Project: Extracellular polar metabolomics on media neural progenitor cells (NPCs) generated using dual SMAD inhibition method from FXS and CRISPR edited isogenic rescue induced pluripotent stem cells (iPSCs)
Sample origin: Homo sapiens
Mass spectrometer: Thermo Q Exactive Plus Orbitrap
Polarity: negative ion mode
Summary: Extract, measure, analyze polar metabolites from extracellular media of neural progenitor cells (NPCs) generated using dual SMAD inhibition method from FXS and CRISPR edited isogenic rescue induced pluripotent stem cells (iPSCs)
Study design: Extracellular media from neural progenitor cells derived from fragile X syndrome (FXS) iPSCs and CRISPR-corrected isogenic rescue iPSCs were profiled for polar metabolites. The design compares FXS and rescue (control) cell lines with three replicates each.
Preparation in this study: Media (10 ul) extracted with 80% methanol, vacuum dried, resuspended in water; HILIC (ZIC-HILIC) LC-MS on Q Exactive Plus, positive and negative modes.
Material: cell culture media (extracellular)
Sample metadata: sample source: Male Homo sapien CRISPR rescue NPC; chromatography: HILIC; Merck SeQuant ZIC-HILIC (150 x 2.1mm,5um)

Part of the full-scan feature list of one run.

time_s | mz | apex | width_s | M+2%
481 | 118.979 | 6.8e5 | 21 | -
481 | 169.097 | 5.0e5 | 17 | -
481 | 99.007 | 4.9e5 | 37 | -
481 | 282.065 | 4.0e5 | 14 | -
481 | 120.995 | 3.8e5 | 14 | -
481 | 116.927 | 2.1e5 | 24 | -
481 | 180.033 | 2.1e5 | 13 | -
481 | 166.017 | 2.0e5 | 21 | -
481 | 134.071 | 1.7e5 | 7 | -
481 | 241.084 | 1.7e5 | 7 | -
481 | 140.071 | 1.7e5 | 7 | -
481 | 212.075 | 1.3e5 | 36 | -
481 | 282.111 | 9.9e4 | 4 | -
481 | 240.089 | 9.0e4 | 11 | -
481 | 277.184 | 8.6e4 | 17 | -
481 | 372.151 | 7.2e4 | 16 | -
481 | 244.119 | 6.0e4 | 13 | -
481 | 221.067 | 6.0e4 | 9 | -
481 | 247.063 | 5.7e4 | 13 | -
481 | 268.104 | 1.1e5 | 9 | -
481 | 523.060 | 8.3e4 | 13 | -
482 | 120.056 | 7.2e5 | 7 | -
482 | 133.050 | 6.9e5 | 8 | -
482 | 90.008 | 6.7e5 | 9 | -
482 | 159.067 | 6.0e5 | 6 | -
482 | 546.173 | 6.0e5 | 11 | -
482 | 105.045 | 5.9e5 | 7 | -
482 | 186.078 | 5.0e5 | 6 | -
482 | 124.050 | 4.8e5 | 6 | -
482 | 172.062 | 4.1e5 | 6 | -
482 | 339.200 | 3.9e5 | 20 | -
482 | 173.046 | 3.7e5 | 7 | -
482 | 202.073 | 3.6e5 | 9 | -
482 | 221.012 | 3.3e5 | 18 | -
482 | 360.011 | 3.2e5 | 17 | -
482 | 177.077 | 3.1e5 | 6 | -
482 | 322.114 | 3.0e5 | 8 | -
482 | 265.148 | 2.8e5 | 28 | -
482 | 201.077 | 2.8e5 | 6 | -
482 | 146.035 | 2.7e5 | 6 | -
482 | 187.062 | 2.7e5 | 6 | -
482 | 214.073 | 2.5e5 | 6 | -
482 | 220.101 | 2.0e5 | 13 | -
482 | 152.045 | 1.9e5 | 9 | -
482 | 163.049 | 1.8e5 | 33 | -
482 | 164.082 | 1.7e5 | 7 | -
482 | 248.080 | 1.7e5 | 10 | -
482 | 204.088 | 1.6e5 | 6 | -
482 | 79.956 | 1.6e5 | 6 | -
482 | 177.040 | 1.6e5 | 31 | -
482 | 138.030 | 1.3e5 | 6 | -
482 | 171.077 | 1.3e5 | 8 | -
482 | 180.041 | 1.3e5 | 10 | -
482 | 438.985 | 1.2e5 | 20 | -
482 | 151.061 | 1.1e5 | 6 | -
482 | 241.072 | 9.6e4 | 4 | -
482 | 203.001 | 8.0e4 | 10 | -
482 | 329.097 | 7.6e4 | 9 | -
482 | 259.094 | 7.2e4 | 16 | -
482 | 339.087 | 6.3e4 | 10 | -
482 | 505.248 | 6.0e4 | 14 | -
482 | 297.153 | 4.3e5 | 21 | -
482 | 490.978 | 1.9e5 | 11 | 10
482 | 479.053 | 7.2e4 | 13 | -
482 | 294.179 | 7.1e4 | 20 | -
484 | 72.016 | 3.5e5 | 27 | -
484 | 94.028 | 3.3e5 | 23 | -
484 | 213.089 | 3.2e5 | 6 | -
484 | 243.100 | 2.2e5 | 6 | -
484 | 444.087 | 2.0e5 | 13 | -
484 | 126.018 | 1.9e5 | 6 | -
484 | 135.011 | 1.8e5 | 35 | -
484 | 212.094 | 1.7e5 | 6 | -
484 | 156.056 | 1.7e5 | 6 | -
484 | 158.071 | 1.6e5 | 7 | -
484 | 224.094 | 1.5e5 | 4 | -
484 | 200.038 | 1.5e5 | 6 | -
484 | 244.083 | 1.5e5 | 16 | -
484 | 269.088 | 1.5e5 | 16 | -
484 | 232.083 | 1.4e5 | 7 | -
484 | 230.104 | 1.3e5 | 12 | -
484 | 269.116 | 1.2e5 | 7 | -
484 | 246.099 | 1.2e5 | 7 | -
484 | 249.089 | 1.1e5 | 6 | -
484 | 148.062 | 1.1e5 | 6 | -
484 | 138.019 | 1.0e5 | 6 | -
484 | 258.100 | 1.0e5 | 4 | -
484 | 241.120 | 9.4e4 | 4 | -
484 | 265.020 | 9.1e4 | 23 | -
484 | 365.090 | 8.9e4 | 4 | -
484 | 264.100 | 8.6e4 | 11 | -
484 | 257.079 | 8.4e4 | 4 | -
484 | 229.072 | 8.1e4 | 10 | -
484 | 266.116 | 7.3e4 | 11 | -
484 | 268.095 | 7.3e4 | 4 | -
484 | 294.111 | 6.9e4 | 4 | -
484 | 224.057 | 6.7e4 | 6 | -
484 | 279.100 | 6.5e4 | 4 | -
484 | 276.100 | 6.1e4 | 4 | -
484 | 243.088 | 6.1e4 | 6 | -
484 | 335.095 | 9.6e4 | 7 | -
484 | 427.072 | 9.1e4 | 14 | -
484 | 257.033 | 6.5e4 | 6 | -
485 | 180.087 | 5.2e5 | 13 | -
485 | 263.125 | 2.9e5 | 11 | -
485 | 225.061 | 2.5e5 | 21 | -
485 | 139.006 | 2.2e5 | 23 | -
485 | 238.127 | 1.4e5 | 27 | -
485 | 97.180 | 1.4e5 | 8 | -
485 | 277.033 | 1.3e5 | 6 | -
485 | 178.072 | 1.3e5 | 24 | -
485 | 278.981 | 9.4e4 | 31 | -
485 | 227.065 | 5.6e4 | 8 | -
485 | 563.129 | 1.8e5 | 14 | -
485 | 239.064 | 1.5e5 | 11 | -
485 | 298.156 | 8.1e4 | 25 | -
485 | 281.027 | 6.4e4 | 10 | -
485 | 463.070 | 6.3e4 | 10 | -
486 | 77.968 | 6.5e5 | 91 | -
486 | 151.050 | 3.9e5 | 16 | -
486 | 102.026 | 3.7e5 | 34 | -
486 | 475.166 | 3.3e5 | 8 | -
486 | 308.099 | 2.7e5 | 19 | -
486 | 94.991 | 1.2e5 | 17 | -
486 | 267.066 | 9.9e4 | 33 | -
486 | 251.071 | 9.8e4 | 16 | -
486 | 313.165 | 8.8e4 | 10 | -
486 | 78.958 | 8.1e4 | 8 | -
486 | 243.030 | 6.9e4 | 11 | -
486 | 628.223 | 6.6e4 | 17 | -
486 | 283.069 | 6.5e4 | 14 | -
486 | 383.077 | 6.4e4 | 4 | -
486 | 497.169 | 5.8e4 | 8 | -
486 | 255.088 | 5.6e4 | 4 | -
487 | 456.984 | 1.1e5 | 21 | -
488 | 144.029 | 3.7e5 | 8 | -
488 | 99.044 | 3.5e5 | 33 | -
488 | 126.027 | 2.4e5 | 35 | -
488 | 137.023 | 1.7e5 | 7 | -
488 | 385.115 | 1.5e5 | 14 | -
488 | 346.056 | 1.1e5 | 14 | -
488 | 167.082 | 9.5e4 | 8 | -
488 | 363.003 | 6.8e4 | 18 | -
488 | 387.097 | 6.4e4 | 4 | -
488 | 461.042 | 5.9e4 | 14 | -
488 | 227.093 | 5.7e4 | 8 | -
488 | 495.164 | 7.3e5 | 10 | -
488 | 356.150 | 2.3e5 | 16 | -
488 | 555.155 | 1.4e5 | 11 | -
488 | 482.168 | 7.6e4 | 18 | -
488 | 554.159 | 5.8e4 | 13 | -
489 | 186.078 | 6.5e5 | 10 | -
489 | 99.019 | 4.8e5 | 8 | -
489 | 126.018 | 4.0e5 | 17 | -
489 | 111.055 | 3.2e5 | 7 | -
489 | 99.055 | 3.1e5 | 14 | -
489 | 96.008 | 2.7e5 | 11 | -
489 | 112.050 | 1.9e5 | 43 | -
489 | 494.168 | 1.7e5 | 10 | -
489 | 169.050 | 1.6e5 | 8 | -
489 | 151.039 | 1.6e5 | 7 | -
489 | 383.100 | 1.4e5 | 13 | -
489 | 199.062 | 1.3e5 | 8 | -
489 | 323.109 | 1.1e5 | 4 | -
489 | 643.219 | 8.2e4 | 6 | -
489 | 296.126 | 8.1e4 | 3 | -
489 | 267.072 | 6.7e4 | 14 | -
489 | 643.197 | 1.3e5 | 17 | -
489 | 451.174 | 7.3e4 | 10 | -
489 | 493.120 | 5.7e4 | 13 | -
491 | 291.131 | 2.8e5 | 12 | -
491 | 79.956 | 2.0e5 | 17 | -
491 | 140.071 | 1.6e5 | 115 | -
491 | 432.129 | 1.3e5 | 11 | -
491 | 382.048 | 9.2e4 | 10 | -
491 | 313.099 | 7.8e4 | 8 | -
491 | 649.212 | 7.1e4 | 17 | -
491 | 224.067 | 6.8e4 | 11 | -
491 | 329.087 | 1.0e5 | 18 | -
491 | 273.081 | 1.0e5 | 16 | -
491 | 458.126 | 7.5e4 | 8 | -
491 | 254.115 | 6.6e4 | 14 | -
492 | 108.019 | 7.1e5 | 8 | -
492 | 84.044 | 6.3e5 | 16 | -
492 | 95.024 | 5.6e5 | 21 | -
492 | 100.039 | 5.2e5 | 24 | -
492 | 86.023 | 5.2e5 | 21 | -
492 | 78.965 | 4.8e5 | 45 | -
492 | 230.067 | 3.7e5 | 8 | -
492 | 333.111 | 3.5e5 | 10 | -
492 | 213.089 | 3.2e5 | 8 | -
492 | 271.094 | 3.0e5 | 10 | -
492 | 225.089 | 2.5e5 | 11 | -
492 | 110.043 | 2.5e5 | 13 | -
492 | 229.083 | 2.4e5 | 10 | -
492 | 135.030 | 2.2e5 | 10 | -
492 | 228.099 | 2.2e5 | 6 | -
492 | 286.060 | 1.8e5 | 10 | -
492 | 289.104 | 1.8e5 | 16 | -
492 | 292.059 | 1.8e5 | 13 | -
